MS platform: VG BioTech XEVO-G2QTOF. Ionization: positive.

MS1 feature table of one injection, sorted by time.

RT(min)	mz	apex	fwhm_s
3.16	515.114	7.5e2	2
3.16	335.124	6.2e2	3
3.17	209.155	6.3e2	1
3.18	786.324	5.7e2	2
3.18	1410.470	5.6e2	1
3.18	656.271	1.4e3	1
3.19	362.124	1.1e3	1
3.19	227.163	6.5e2	3
3.19	438.196	5.5e2	2
3.19	407.062	5.6e2	1
3.19	595.157	4.7e2	1
3.20	638.252	6.1e2	3
3.20	611.147	8.0e2	1
3.20	1023.366	4.6e2	1
3.20	1022.369	1.2e3	1
3.21	179.059	9.3e2	2
3.21	787.228	1.2e3	3
3.21	916.229	5.2e2	1
3.21	670.251	1.1e3	3
3.21	640.277	8.6e2	2
3.21	1022.354	8.2e2	1
3.21	495.212	5.7e2	2
3.22	145.028	1.4e3	3
3.22	443.222	5.9e2	1
3.22	187.134	4.9e2	3
3.22	422.136	4.9e2	2
3.22	207.139	4.7e2	4
3.22	368.110	9.4e2	3
3.22	440.149	1.2e3	2
3.22	495.221	5.0e2	1
3.23	643.298	4.9e2	2
3.23	553.203	9.9e2	2
3.23	222.076	6.2e2	3
3.23	186.053	5.1e2	1
3.24	626.285	4.8e2	1
3.24	606.281	8.1e2	1
3.24	642.312	5.6e2	2
3.24	1056.412	1.3e3	0
3.25	495.212	5.8e2	1
3.25	456.068	1.1e3	1
3.25	309.095	6.5e2	1
3.25	145.051	6.1e2	1
3.25	421.180	1.1e3	1
3.25	97.026	7.4e2	1
3.25	636.236	6.1e2	1
3.25	145.031	5.5e2	1
3.26	1056.418	1.1e3	1
3.26	456.081	7.9e2	1
3.26	457.082	8.9e2	3
3.26	458.084	4.7e2	2
3.26	1044.438	4.6e2	1
3.26	625.297	1.1e3	1
3.26	309.094	4.9e2	1
3.26	133.049	1.1e3	2
3.26	247.078	7.5e2	1
3.26	632.699	5.3e2	1
3.26	428.153	4.8e2	1
3.27	832.268	8.2e2	1
3.27	425.137	7.7e2	1
3.27	271.118	6.3e2	2
3.27	631.209	5.7e2	1
3.27	1057.420	5.2e2	2
3.27	631.187	1.1e3	1
3.27	457.075	1.0e3	2
3.27	355.104	5.3e2	1
3.27	697.256	1.4e3	2
3.27	127.039	1.2e3	2
3.27	1027.431	9.4e2	2
3.27	632.197	7.7e2	2
3.27	277.091	7.2e2	1
3.27	85.028	6.3e2	3
3.27	211.060	6.2e2	2
3.27	264.123	5.4e2	3
3.27	91.054	4.6e2	1
3.27	535.202	1.2e3	2
3.27	229.070	7.1e2	2
3.27	97.028	1.5e3	2
3.27	858.226	1.5e3	1
3.27	832.770	6.5e2	2
3.28	631.196	1.2e3	1
3.28	241.071	1.1e3	2
3.28	757.225	1.1e3	2
3.28	589.200	1.0e3	2
3.28	247.082	8.8e2	2
3.28	805.320	8.1e2	2
3.28	565.208	6.4e2	1
3.28	843.261	5.0e2	2
3.28	640.270	4.6e2	1
3.28	805.309	1.1e3	2
3.28	174.076	7.8e2	2
3.28	145.049	1.2e3	3
3.28	223.060	8.4e2	2
3.28	425.143	7.9e2	2
3.28	115.039	7.9e2	2
3.28	296.105	7.6e2	2
3.28	264.127	5.8e2	1
3.28	843.277	5.8e2	1
3.28	365.137	5.1e2	1
3.28	163.059	1.1e3	2
3.28	487.193	5.6e2	1
3.28	253.106	5.2e2	1
3.28	632.208	5.0e2	1
3.28	626.282	4.9e2	1
3.28	195.068	7.2e2	1
3.28	365.130	5.2e2	1
3.28	187.074	4.8e2	1
3.29	457.076	8.3e2	1
3.29	205.085	7.1e2	3
3.29	207.137	6.8e2	2
3.29	302.123	6.3e2	1
3.29	625.294	5.5e2	0
3.30	443.115	1.2e3	1
3.30	1028.449	1.5e3	2
3.30	182.080	9.4e2	3
3.30	1124.456	9.1e2	1
3.30	654.246	4.7e2	2
3.30	625.277	4.7e2	2
3.30	1124.435	8.5e2	0
3.30	1044.417	1.2e3	1
3.31	1275.496	7.3e2	1
3.31	302.121	5.5e2	1
3.31	140.070	5.1e2	2
3.31	206.080	5.1e2	2
3.31	628.302	5.7e2	3
3.31	610.288	5.8e2	1
3.31	423.201	1.0e3	2
3.31	1277.524	8.8e2	1
3.31	1044.447	8.5e2	3
3.31	1028.416	5.1e2	1
3.31	420.196	4.6e2	1
3.32	182.083	7.0e2	1
3.32	996.387	5.5e2	3
3.32	1124.434	4.9e2	1
3.32	1276.528	8.1e2	2
3.32	603.260	8.3e2	1
3.32	604.253	5.0e2	2
3.32	1278.554	7.3e2	1
3.32	1028.473	4.9e2	1
3.32	1275.517	1.0e3	2
3.32	656.262	9.9e2	1
3.32	404.191	7.0e2	3
3.32	656.290	5.3e2	1
3.33	1277.541	1.1e3	1
3.33	423.187	4.9e2	1
3.33	628.293	4.8e2	2
3.33	643.283	1.3e3	1
3.33	994.372	1.2e3	2
3.33	1279.561	4.8e2	1
3.33	609.299	1.3e3	1
3.33	438.194	1.3e3	3
3.33	944.344	6.8e2	1
3.33	1060.471	6.3e2	2
3.34	656.271	1.5e3	3
3.34	207.067	4.6e2	1
3.34	603.235	8.4e2	1
3.34	654.266	6.4e2	1
3.34	207.063	5.0e2	2
3.34	158.961	9.9e2	6
3.34	989.448	7.7e2	1
3.34	481.183	7.5e2	3
3.34	990.469	6.2e2	3
3.35	578.218	8.0e2	1
3.35	994.368	8.0e2	1
3.35	178.057	8.3e2	2
3.35	391.158	5.0e2	1
3.35	1026.474	1.3e3	2
3.35	1014.439	5.8e2	1
3.35	373.066	5.7e2	3
3.36	988.459	1.6e3	1
3.36	199.133	6.6e2	2
3.36	130.966	4.9e2	2
3.36	197.117	1.3e3	2
3.36	171.137	1.1e3	3
3.36	988.438	7.4e2	2
3.36	655.262	5.7e2	3
3.36	578.234	5.4e2	2
3.36	415.135	9.5e2	3
3.36	1028.472	7.1e2	1
3.36	127.111	6.0e2	2
3.36	179.106	4.9e2	2
3.36	1027.444	7.2e2	1
3.36	1028.484	5.9e2	2
3.36	578.225	5.2e2	1
3.36	1027.465	7.4e2	2
3.36	704.265	6.6e2	2
3.37	133.101	6.7e2	5
3.37	1000.456	1.2e3	1
3.37	609.279	1.2e3	1
3.37	1014.482	6.7e2	1
3.37	930.384	6.4e2	1
3.38	307.092	1.5e3	6
3.38	1248.537	5.5e2	2
3.38	1143.512	4.9e2	1
3.38	1018.485	5.1e2	1
3.38	294.635	6.6e2	2
3.38	609.293	7.6e2	1
3.38	1046.489	5.0e2	1
3.38	404.189	1.2e3	3
3.38	365.135	6.9e2	3
3.38	1001.452	5.0e2	1
